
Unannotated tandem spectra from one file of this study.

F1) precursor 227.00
DOMINANT: m/z 106.000	177.000
